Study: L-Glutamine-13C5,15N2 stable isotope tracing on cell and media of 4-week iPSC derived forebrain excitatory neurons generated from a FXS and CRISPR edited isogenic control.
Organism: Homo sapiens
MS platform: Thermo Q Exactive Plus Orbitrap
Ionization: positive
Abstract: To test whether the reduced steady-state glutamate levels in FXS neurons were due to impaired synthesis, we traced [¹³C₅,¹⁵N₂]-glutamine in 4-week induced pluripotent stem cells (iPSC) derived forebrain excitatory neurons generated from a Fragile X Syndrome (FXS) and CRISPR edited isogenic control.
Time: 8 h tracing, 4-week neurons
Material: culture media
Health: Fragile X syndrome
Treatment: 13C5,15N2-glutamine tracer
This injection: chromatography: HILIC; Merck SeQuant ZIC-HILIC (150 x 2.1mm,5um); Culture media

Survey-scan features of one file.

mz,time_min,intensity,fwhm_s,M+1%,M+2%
273.091,2.35,3.0e5,19,-,-
304.212,2.35,2.4e5,11,-,-
314.217,2.37,7.0e5,16,-,-
417.154,2.37,5.7e5,9,-,-
343.295,2.37,4.7e5,7,-,-
434.181,2.37,4.1e5,6,-,-
199.133,2.37,2.5e5,10,-,-
215.128,2.37,1.6e5,9,-,-
239.139,2.39,7.9e5,9,-,-
134.089,2.39,3.8e5,13,-,-
556.232,2.39,3.5e5,4,-,-
287.233,2.39,3.3e5,4,-,-
131.070,2.39,3.3e5,27,-,-
255.122,2.39,3.0e5,13,-,-
213.112,2.39,3.0e5,16,-,-
225.112,2.39,2.8e5,14,-,-
145.101,2.39,2.8e5,14,-,-
169.122,2.39,2.4e5,13,-,-
258.170,2.39,2.2e5,13,-,-
174.128,2.39,2.1e5,190,-,-
183.102,2.42,7.1e5,26,-,-
159.117,2.42,5.8e5,17,-,-
231.120,2.42,5.7e5,16,-,-
121.086,2.42,5.6e5,19,-,-
221.170,2.42,5.3e5,10,42,-
194.081,2.42,4.7e5,7,-,-
125.060,2.42,4.0e5,27,-,-
191.139,2.42,3.9e5,10,-,-
368.229,2.42,3.7e5,9,-,-
158.118,2.42,3.7e5,13,-,-
190.107,2.42,3.6e5,19,-,-
402.212,2.42,3.6e5,6,-,-
453.343,2.42,3.1e5,6,-,-
172.133,2.42,3.1e5,177,-,-
218.139,2.42,3.0e5,6,-,-
83.050,2.42,2.5e5,17,-,-
111.044,2.42,2.4e5,13,-,-
382.243,2.42,2.4e5,11,-,-
187.094,2.42,2.2e5,11,-,-
224.149,2.42,2.2e5,17,-,-
180.102,2.42,2.2e5,11,-,-
218.175,2.42,2.0e5,9,-,-
198.113,2.42,1.7e5,11,-,-
614.181,2.42,1.6e5,14,-,-
292.175,2.42,1.6e5,9,-,-
256.175,2.44,4.6e5,9,-,-
340.259,2.44,3.2e5,7,-,-
186.112,2.44,3.2e5,19,-,-
301.128,2.44,2.9e5,11,-,-
212.149,2.44,2.7e5,10,-,-
227.175,2.44,2.5e5,24,-,-
196.097,2.44,2.4e5,10,-,-
172.097,2.44,2.1e5,7,-,-
137.060,2.44,2.0e5,16,-,-
165.076,2.46,6.1e5,13,-,-
131.086,2.46,6.1e5,13,-,-
323.110,2.46,5.2e5,22,-,-
182.058,2.46,3.2e5,14,-,-
129.055,2.46,2.3e5,9,-,-
354.145,2.46,2.1e5,11,-,-
187.144,2.46,2.0e5,16,-,-
422.084,2.46,1.8e5,17,-,-
140.107,2.46,1.6e5,19,-,-
101.071,2.49,5.9e5,4,-,-
244.098,2.49,4.2e5,92,-,-
267.145,2.49,3.8e5,22,-,-
206.058,2.49,3.6e5,14,-,-
323.089,2.49,3.2e5,16,-,-
194.118,2.49,2.8e5,40,-,-
174.149,2.49,2.7e5,10,-,-
194.085,2.49,2.1e5,22,-,-
125.108,2.49,2.1e5,187,-,-
126.092,2.49,1.9e5,14,-,-
212.091,2.49,1.5e5,20,-,-
142.123,2.49,1.4e5,74,-,-
200.145,2.49,9.8e4,19,-,-
267.174,2.51,4.4e5,24,-,-
122.097,2.51,2.0e5,20,-,-
144.138,2.51,1.1e5,167,-,-
145.134,2.54,1.5e5,82,-,-
281.107,2.54,1.2e5,16,-,-
391.284,2.54,1.0e5,53,-,-
372.319,2.56,1.5e5,174,-,-
798.541,2.56,1.1e5,17,-,-
190.050,2.58,8.8e4,104,-,-
688.200,2.58,8.5e4,42,-,-
152.071,2.61,1.9e5,56,-,-
324.114,2.63,7.3e4,12,-,-
338.146,2.66,4.7e5,35,-,-
162.113,2.66,7.0e4,55,-,-
103.132,2.66,5.6e4,7,-,-
124.040,2.68,6.3e4,7,-,-
160.076,2.70,5.1e5,24,-,-
181.026,2.70,3.4e5,24,-,-
245.101,2.73,5.7e4,9,-,-
135.117,2.75,5.7e4,56,-,-
709.515,2.78,5.6e4,19,-,-
343.307,2.78,4.5e4,9,-,-
184.133,2.80,5.1e4,30,-,-
122.060,2.80,5.0e4,12,-,-
339.264,2.80,4.9e4,23,-,-
212.033,2.80,4.6e4,10,-,-
305.136,2.82,2.5e5,7,-,-
139.089,2.82,2.2e5,17,-,-
242.284,2.82,1.1e5,35,-,-
207.142,2.82,1.0e5,32,-,-
197.129,2.82,5.7e4,20,-,-
907.260,2.85,2.2e5,92,-,-
121.076,2.85,7.0e4,26,-,-
346.310,2.85,6.4e4,23,-,-
168.123,2.87,3.3e5,29,-,-
110.060,2.87,1.8e5,46,-,-
96.045,2.87,1.5e5,177,-,-
150.055,2.87,4.2e4,16,-,-
132.066,2.90,5.6e4,26,-,-
173.129,2.90,5.2e4,26,-,-
150.103,2.92,1.2e5,22,-,-
135.067,2.92,9.1e4,40,-,-
85.040,2.92,8.8e4,23,-,-
133.080,2.92,5.8e4,12,-,-
168.102,2.92,5.7e4,30,-,-
146.060,2.92,5.5e4,29,-,-
286.958,2.92,5.1e4,9,-,-
266.080,2.92,4.9e4,14,-,-
167.118,2.92,4.5e4,23,-,-
122.072,2.94,6.8e5,30,-,-
100.051,2.94,1.7e5,35,-,-
142.159,2.94,1.2e5,29,-,-
96.056,2.94,9.0e4,29,-,-
228.121,2.94,7.4e4,14,-,-
115.051,2.94,7.2e4,22,-,-
170.097,2.94,7.2e4,138,-,-
189.114,2.94,6.7e4,25,-,-
99.075,2.94,5.7e4,13,-,-
98.080,2.94,5.6e4,29,-,-
224.115,2.97,4.8e5,25,10,-
298.097,2.97,3.7e5,27,-,-
304.300,2.97,2.8e5,22,23,-
906.259,2.97,2.4e5,94,-,-
835.240,2.97,1.6e5,71,-,-
114.128,2.97,1.4e5,40,-,-
150.066,2.97,6.5e4,22,-,-
269.211,2.97,6.2e4,16,-,-
141.077,2.97,5.8e4,14,-,-
178.109,2.97,5.7e4,26,-,-
142.061,2.97,5.4e4,33,-,-
187.098,2.97,5.3e4,13,-,-
369.428,2.97,4.7e4,9,-,-
314.342,2.97,4.4e4,13,-,-
269.100,2.97,4.4e4,13,-,-
102.128,2.99,6.6e5,86,8,-
832.240,2.99,4.1e5,85,-,-
908.259,2.99,2.0e5,82,-,-
981.279,2.99,9.3e4,75,-,-
848.769,2.99,5.5e4,6,-,-
161.071,2.99,5.2e4,10,-,-
204.124,2.99,5.1e4,22,-,-
980.278,3.02,9.0e4,87,-,-
910.256,3.02,7.1e4,48,-,-
162.103,3.02,6.2e4,14,-,-
165.102,3.02,5.5e4,30,-,-
876.800,3.02,5.0e4,7,-,-
157.170,3.04,5.8e5,30,11,-
305.136,3.04,2.7e5,13,-,-
174.055,3.04,1.4e5,40,-,-
208.154,3.04,1.0e5,42,-,-
138.055,3.04,9.9e4,101,-,-
71.074,3.04,8.3e4,82,-,-
154.072,3.04,7.7e4,25,-,-
155.093,3.04,6.5e4,22,-,-
180.113,3.04,5.0e4,14,-,-
286.238,3.04,4.9e4,17,-,-
122.060,3.04,4.1e4,15,-,-
150.128,3.04,3.9e4,10,-,-
121.101,3.06,4.0e4,17,-,-
836.237,3.09,7.4e4,61,-,-
326.280,3.09,5.0e4,58,-,-
84.064,3.11,4.7e4,17,-,-
355.063,3.14,1.5e5,22,-,-
166.123,3.14,5.5e4,62,-,-
159.157,3.14,4.6e4,30,-,-
91.095,3.14,4.1e4,25,-,-
180.045,3.16,7.1e4,22,-,-
399.027,3.16,4.8e4,7,-,-
133.080,3.16,4.4e4,10,-,-
120.048,3.19,3.6e5,20,-,-
80.021,3.19,8.6e4,22,-,-
183.078,3.19,7.7e4,156,-,-
124.053,3.19,6.8e4,19,-,-
398.232,3.19,6.6e4,114,-,-
348.326,3.21,1.5e5,25,-,-
132.056,3.21,9.6e4,160,-,-
123.051,3.21,6.8e4,13,-,-
178.098,3.21,6.4e4,39,-,-
286.958,3.21,5.2e4,6,-,-
238.180,3.21,5.1e4,10,-,-
268.177,3.21,3.9e4,17,-,-
368.425,3.23,1.8e5,105,27,-
200.184,3.26,1.4e5,181,-,-
340.259,3.26,8.6e4,122,-,-
